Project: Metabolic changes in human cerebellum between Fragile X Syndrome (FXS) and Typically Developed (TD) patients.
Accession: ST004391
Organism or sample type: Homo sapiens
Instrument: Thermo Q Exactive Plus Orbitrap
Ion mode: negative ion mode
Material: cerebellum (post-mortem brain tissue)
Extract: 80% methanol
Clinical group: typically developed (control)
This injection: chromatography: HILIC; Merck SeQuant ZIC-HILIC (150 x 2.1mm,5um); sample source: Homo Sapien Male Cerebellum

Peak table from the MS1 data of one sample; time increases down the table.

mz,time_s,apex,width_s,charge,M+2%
183.077,257,3.1e4,16,-,-
146.024,259,2.2e5,6,-,-
87.007,259,1.1e5,19,-,-
207.077,259,7.9e4,15,-,-
932.500,259,4.4e4,18,-,-
104.016,259,4.4e4,12,-,-
144.974,259,3.2e4,142,-,-
107.049,259,2.7e4,22,-,-
89.023,260,1.7e5,23,-,-
217.119,260,7.1e4,22,-,-
99.044,260,2.6e4,37,-,-
165.066,261,3.6e4,15,-,-
172.142,261,3.4e4,60,-,-
100.984,263,1.3e5,50,-,-
186.078,263,1.1e5,7,-,-
105.045,263,1.1e5,7,-,-
150.066,263,1.0e5,7,-,-
131.035,263,1.0e5,6,-,-
147.067,263,8.5e4,6,-,-
198.078,263,5.8e4,7,-,-
227.049,263,4.3e4,12,-,-
96.055,263,3.9e4,13,-,-
144.056,263,3.8e4,7,-,-
216.089,263,3.5e4,7,-,-
151.984,263,3.3e4,9,-,-
718.697,263,3.2e4,26,-,-
135.055,263,2.8e4,15,-,-
127.050,263,2.8e4,6,-,-
717.694,264,1.3e5,20,3,-
132.011,264,1.2e5,12,-,-
160.061,264,1.2e5,18,-,-
709.353,264,9.4e4,26,-,-
212.094,264,3.6e4,6,-,-
122.024,264,2.8e4,20,-,-
709.019,266,1.5e5,20,-,-
110.975,266,4.4e4,15,-,-
213.149,266,2.7e4,18,-,-
288.930,267,5.6e4,19,1,-
159.102,267,3.2e4,34,-,-
136.891,269,2.2e5,61,-,-
708.350,269,2.1e5,29,-,-
195.033,269,6.2e4,13,-,-
233.972,269,5.5e4,10,-,-
332.074,270,3.9e4,15,-,-
708.684,272,2.2e5,26,-,-
240.085,272,5.0e4,19,-,-
157.051,273,2.5e5,10,-,-
171.067,273,2.5e5,10,-,-
134.035,273,2.2e5,12,-,-
118.040,273,2.1e5,6,-,-
133.051,273,1.7e5,10,-,-
123.055,273,1.6e5,12,-,-
150.066,273,1.5e5,4,-,-
198.078,273,1.2e5,10,-,-
162.066,273,1.2e5,12,-,-
172.062,273,1.2e5,9,-,-
149.046,273,1.1e5,6,-,-
94.037,273,1.1e5,28,-,-
187.062,273,9.4e4,10,-,-
225.089,273,9.2e4,3,-,-
213.089,273,9.1e4,9,-,-
144.056,273,8.9e4,10,-,-
146.071,273,7.9e4,12,-,-
160.051,273,7.9e4,4,-,-
184.062,273,7.7e4,10,-,-
212.094,273,7.2e4,9,-,-
146.035,273,6.6e4,9,-,-
93.008,273,6.4e4,10,-,-
201.077,273,6.3e4,10,-,-
228.089,273,5.9e4,3,-,-
316.034,273,5.1e4,20,1,-
237.090,273,5.0e4,3,-,-
164.046,273,4.7e4,9,-,-
146.081,273,3.7e4,16,-,-
241.084,273,3.6e4,4,-,-
229.084,273,3.6e4,3,-,-
239.105,273,3.4e4,4,-,-
223.073,273,3.4e4,4,-,-
242.105,273,3.3e4,3,-,-
226.073,273,3.0e4,4,-,-
227.104,273,2.6e4,3,-,-
90.932,275,1.1e5,133,-,-
709.688,275,3.8e4,12,-,-
169.086,275,3.5e4,42,-,-
97.028,275,3.3e4,13,-,-
319.030,276,1.2e5,20,-,-
437.214,276,4.9e4,10,-,-
714.354,276,3.6e4,22,3,-
148.051,278,2.4e5,12,-,-
131.035,278,2.4e5,4,-,-
136.051,278,2.2e5,10,-,-
163.062,278,2.2e5,12,-,-
92.024,278,2.1e5,7,-,-
186.078,278,2.0e5,10,-,-
120.056,278,1.9e5,12,-,-
159.067,278,1.8e5,10,-,-
150.066,278,1.7e5,7,-,-
105.045,278,1.7e5,10,-,-
121.051,278,1.6e5,12,-,-
122.035,278,1.5e5,10,-,-
82.029,278,1.5e5,7,-,-
124.050,278,1.5e5,6,-,-
147.067,278,1.4e5,9,-,-
175.062,278,1.3e5,10,-,-
107.043,278,1.3e5,12,-,-
177.077,278,1.2e5,10,-,-
107.024,278,1.1e5,12,-,-
189.077,278,1.1e5,10,-,-
110.035,278,1.1e5,10,-,-
202.073,278,9.9e4,9,-,-
173.082,278,9.6e4,12,-,-
138.066,278,9.4e4,7,-,-
95.024,278,9.0e4,7,-,-
108.019,278,8.9e4,7,-,-
125.035,278,7.9e4,7,-,-
188.056,278,7.7e4,16,-,-
111.055,278,7.6e4,7,-,-
173.046,278,7.2e4,12,-,-
134.071,278,7.1e4,6,-,-
200.094,278,7.0e4,9,-,-
210.078,278,6.5e4,9,-,-
166.061,278,6.2e4,7,-,-
165.077,278,5.8e4,10,-,-
116.024,278,5.6e4,9,-,-
96.055,278,5.4e4,10,-,-
183.067,278,5.3e4,10,-,-
164.082,278,5.0e4,9,-,-
228.089,278,4.6e4,3,-,-
135.055,278,4.6e4,7,-,-
119.024,278,4.6e4,9,-,-
138.030,278,3.9e4,10,-,-
191.093,278,3.7e4,10,-,-
203.093,278,3.7e4,12,-,-
243.100,278,3.7e4,4,-,-
230.105,278,3.5e4,3,-,-
164.057,278,3.4e4,10,-,-
139.050,278,3.3e4,9,-,-
142.050,278,3.2e4,29,-,-
199.097,278,2.9e4,22,-,-
251.105,278,2.8e4,4,-,-
252.100,278,2.7e4,4,-,-
109.076,278,2.6e4,54,-,-
121.028,279,1.9e5,22,-,-
144.102,279,2.7e4,12,-,-
211.976,280,1.4e5,13,-,-
82.953,280,8.7e4,12,-,-
84.950,280,4.0e4,7,-,-
93.000,280,3.3e4,13,-,-
116.923,280,2.6e4,6,-,-
88.039,282,1.5e5,29,-,-
146.024,283,2.2e5,10,-,-
138.909,283,3.9e4,29,-,-
148.006,283,3.5e4,12,-,-
327.024,285,4.8e4,14,-,-
143.034,285,2.9e4,35,-,-
611.044,285,2.7e4,4,-,-
100.984,286,1.2e5,14,-,-
166.017,286,9.4e4,13,-,-
100.932,286,8.7e4,4,-,-
289.998,289,6.5e4,14,1,-
146.045,289,6.2e4,14,-,-
110.975,289,3.2e4,33,-,-
114.933,291,2.3e5,42,-,-
342.988,291,1.4e5,16,1,-
279.039,291,1.2e5,13,-,-
555.239,291,6.5e4,13,1,-
116.923,291,2.9e4,7,-,-
569.255,291,6.7e4,13,1,-
378.062,291,6.3e4,15,-,-
146.024,292,2.3e5,10,-,-
171.067,292,2.2e5,7,-,-
157.051,292,2.2e5,6,-,-
148.051,292,2.1e5,4,-,-
163.062,292,2.0e5,6,1,-
120.056,292,1.9e5,7,-,-
130.040,292,1.9e5,6,-,-
134.035,292,1.9e5,7,-,-
159.067,292,1.8e5,7,-,-
408.142,292,1.8e5,9,1,3
136.051,292,1.8e5,6,-,-
186.078,292,1.7e5,7,-,-
122.035,292,1.6e5,6,-,-
105.045,292,1.6e5,4,-,-
100.932,292,1.6e5,7,-,-
150.066,292,1.5e5,7,-,-
118.040,292,1.5e5,7,-,-
121.051,292,1.5e5,7,-,-
133.051,292,1.4e5,7,-,-
147.067,292,1.4e5,6,-,-
175.062,292,1.3e5,6,-,-
189.077,292,1.2e5,6,-,-
162.066,292,1.2e5,7,-,-
115.920,292,1.2e5,16,-,-
144.056,292,1.1e5,6,-,-
107.024,292,1.1e5,7,-,-
124.050,292,1.1e5,7,-,-
263.997,292,1.1e5,11,1,9
147.044,292,1.1e5,15,-,-
281.992,292,9.4e4,10,1,42
198.078,292,9.2e4,7,-,-
146.071,292,9.0e4,7,-,-
187.062,292,8.5e4,6,-,-
213.089,292,8.2e4,6,-,-
110.035,292,8.1e4,6,-,-
202.073,292,7.9e4,7,-,-
138.066,292,7.9e4,7,-,-
172.062,292,7.4e4,6,-,-
93.008,292,6.5e4,6,-,-
108.019,292,6.4e4,6,-,-
225.089,292,6.4e4,4,-,-
228.089,292,5.7e4,3,-,-
184.062,292,5.3e4,7,-,-
166.061,292,4.8e4,10,-,-
281.036,292,4.6e4,10,-,-
237.090,292,4.3e4,3,-,-
239.105,292,4.1e4,6,-,-
212.094,292,3.8e4,6,-,-
150.030,292,3.8e4,7,-,-
274.112,292,3.7e4,16,-,-
583.270,292,3.6e4,13,1,-
223.074,292,3.5e4,4,-,-
227.105,292,3.4e4,3,-,-
240.089,292,3.1e4,3,-,-
139.050,292,3.0e4,9,-,-
241.084,292,2.9e4,4,-,-
242.104,292,2.9e4,7,-,-
200.056,292,2.9e4,12,-,-
434.142,292,2.8e4,10,1,-
244.084,292,2.7e4,6,-,-
359.004,292,2.7e4,15,-,-
385.071,292,5.1e4,10,1,48
238.002,293,9.6e4,12,1,44
265.044,293,6.0e4,13,1,-
135.944,293,2.9e4,36,-,-
84.008,295,2.2e5,61,-,-
178.017,295,1.6e5,13,-,-
131.035,295,1.0e5,4,-,-
105.044,295,6.7e4,4,-,-
144.066,295,4.0e4,23,-,-
173.092,295,3.0e4,12,-,-
281.982,295,2.7e4,9,-,-
245.078,296,1.1e5,12,1,-
104.042,296,8.0e4,14,-,-
397.172,296,6.2e4,15,-,-
116.923,296,3.0e4,6,-,-
156.066,296,2.7e4,30,-,-
121.028,298,2.0e5,19,-,-
215.128,298,3.7e4,29,-,-
308.074,298,6.1e4,12,-,-
122.024,299,3.5e4,28,-,-
379.101,301,5.5e4,7,1,-
155.070,301,2.9e4,29,-,-
136.051,302,2.4e5,6,-,-
91.021,302,2.4e5,42,-,-
148.051,302,2.3e5,6,-,-
131.035,302,2.3e5,6,-,-
134.035,302,2.1e5,6,-,-
171.066,302,1.9e5,6,-,-
82.028,302,1.9e5,6,-,-
82.040,302,1.8e5,6,-,-
150.066,302,1.8e5,6,-,-
157.051,302,1.7e5,6,-,-
186.078,302,1.5e5,6,-,-
105.044,302,1.4e5,6,-,-
124.051,302,1.4e5,6,-,-
121.051,302,1.4e5,6,-,-
138.066,302,1.3e5,6,-,-
147.067,302,1.3e5,6,-,-
111.055,302,1.2e5,6,-,-
189.077,302,1.2e5,6,-,-
177.077,302,1.2e5,6,-,-
175.062,302,1.2e5,6,-,-
162.066,302,1.1e5,6,-,-
198.078,302,9.5e4,6,-,-
114.018,302,9.4e4,6,-,-
95.024,302,9.3e4,6,-,-
125.035,302,8.4e4,6,-,-
146.071,302,7.2e4,6,-,-
113.034,302,4.9e4,9,-,-
201.077,302,3.9e4,6,-,-
159.102,302,3.1e4,33,-,-
99.044,302,3.1e4,12,-,-
230.105,302,3.0e4,6,-,-
136.027,304,1.5e5,6,-,-
158.016,304,2.8e4,13,-,-
116.931,304,2.7e4,19,-,-
315.034,305,9.8e4,17,-,-
135.024,305,6.5e4,12,-,-
208.951,305,4.5e4,16,-,-
139.006,305,3.4e4,46,-,-
96.976,305,2.7e4,17,-,-
290.923,305,5.4e4,17,-,-
159.893,307,1.1e5,266,-,-
208.961,307,4.7e4,20,-,-
463.029,307,4.5e4,7,1,44
92.042,307,4.2e4,12,-,-
504.140,307,4.1e4,14,1,-
235.983,307,3.4e4,17,-,-
200.173,307,2.8e4,14,-,-
319.934,307,3.0e4,16,-,-
136.027,308,2.0e5,10,-,-
346.119,308,1.6e5,15,1,-
131.035,308,1.6e5,6,-,-
186.078,308,1.4e5,12,-,-
105.045,308,1.4e5,12,-,-
130.040,308,1.2e5,13,-,-
118.040,308,1.2e5,12,-,-
122.035,308,9.7e4,7,-,-
88.995,308,7.5e4,6,-,-
271.070,308,6.0e4,11,-,-
201.077,308,4.6e4,13,-,-
198.026,308,4.6e4,16,-,-
225.089,308,4.5e4,11,-,-
467.046,308,4.1e4,13,-,-
326.990,308,4.0e4,12,-,-
136.996,308,3.7e4,7,-,-
203.093,308,3.5e4,9,-,-
281.126,308,3.4e4,16,-,-
213.149,308,3.4e4,7,-,-
250.039,308,2.8e4,17,-,-
309.026,308,1.9e5,14,1,10
232.962,308,1.8e5,13,-,-
236.955,308,1.0e5,12,-,-
326.980,308,4.0e4,12,1,-
134.022,309,2.3e5,14,-,-
274.949,309,1.4e5,17,-,-
451.073,309,6.7e4,9,1,-
89.011,309,5.2e4,14,-,-
183.967,309,3.7e4,48,-,-
116.932,309,3.5e4,22,-,-
189.057,309,3.5e4,6,-,-
219.001,309,3.3e4,9,-,-
366.972,309,3.2e4,16,-,-
139.050,309,2.6e4,9,-,-
172.986,311,1.3e5,22,-,-
199.037,311,1.0e5,14,-,-
203.103,311,5.5e4,27,-,-
331.008,311,4.7e4,17,-,-
603.784,311,4.7e4,17,-,-
135.039,311,3.5e4,7,-,-
259.987,311,3.5e4,14,-,-
199.097,311,2.9e4,42,-,-
272.884,311,2.9e4,43,-,-
166.061,311,2.8e4,10,-,-
213.089,312,5.8e4,9,-,-
220.101,312,5.1e4,16,-,-
116.034,312,4.3e4,17,-,-
298.963,312,3.3e4,13,-,-
243.100,312,3.0e4,10,-,-
191.093,312,2.8e4,6,-,-
604.035,313,3.5e4,19,-,-
71.012,314,1.6e5,22,-,-
148.051,314,1.4e5,10,-,-
163.062,314,1.3e5,13,-,-
121.051,314,9.9e4,10,-,-
170.996,314,9.7e4,48,-,-
108.019,314,6.3e4,7,-,-
328.017,314,5.1e4,30,-,-
97.028,314,5.0e4,13,-,-
604.286,314,4.7e4,9,-,-
219.013,314,3.3e4,16,-,-
170.081,314,2.7e4,19,-,-
296.100,314,3.8e4,10,-,-
114.933,315,2.4e5,48,-,-
91.021,315,2.2e5,25,-,-
197.005,315,7.4e4,10,-,-
210.078,315,5.5e4,9,-,-
269.024,315,5.2e4,10,-,-
234.839,315,4.5e4,122,-,-
322.046,315,3.5e4,9,-,-
221.012,315,3.4e4,12,-,-
96.976,315,3.1e4,35,-,-
272.821,315,3.1e4,21,-,-
162.022,315,3.0e4,12,-,-
207.138,315,2.7e4,9,-,-
146.024,317,2.3e5,16,-,-
162.893,317,1.5e5,292,-,-
171.946,317,1.2e5,13,-,-
156.894,317,8.9e4,269,-,-
186.045,317,6.6e4,10,-,-
164.895,317,6.0e4,243,-,-
192.911,317,5.9e4,25,-,-
196.903,317,4.6e4,13,-,-
151.039,317,4.5e4,13,-,-
220.146,317,3.3e4,24,-,-
610.793,317,3.2e4,4,-,-
326.009,317,3.0e4,13,-,-
410.162,317,2.6e4,32,1,-
146.045,318,2.4e5,13,-,-
121.028,318,2.4e5,32,-,-
230.012,318,1.7e5,10,-,-
99.925,318,1.1e5,154,-,-
353.146,318,1.0e5,12,1,-
132.899,318,7.5e4,19,-,-
236.870,318,7.2e4,148,-,-
132.922,318,3.7e4,16,-,-
101.932,318,3.6e4,10,-,-
134.896,318,3.3e4,7,-,-
212.979,318,3.3e4,12,-,-
107.049,318,3.2e4,28,-,-
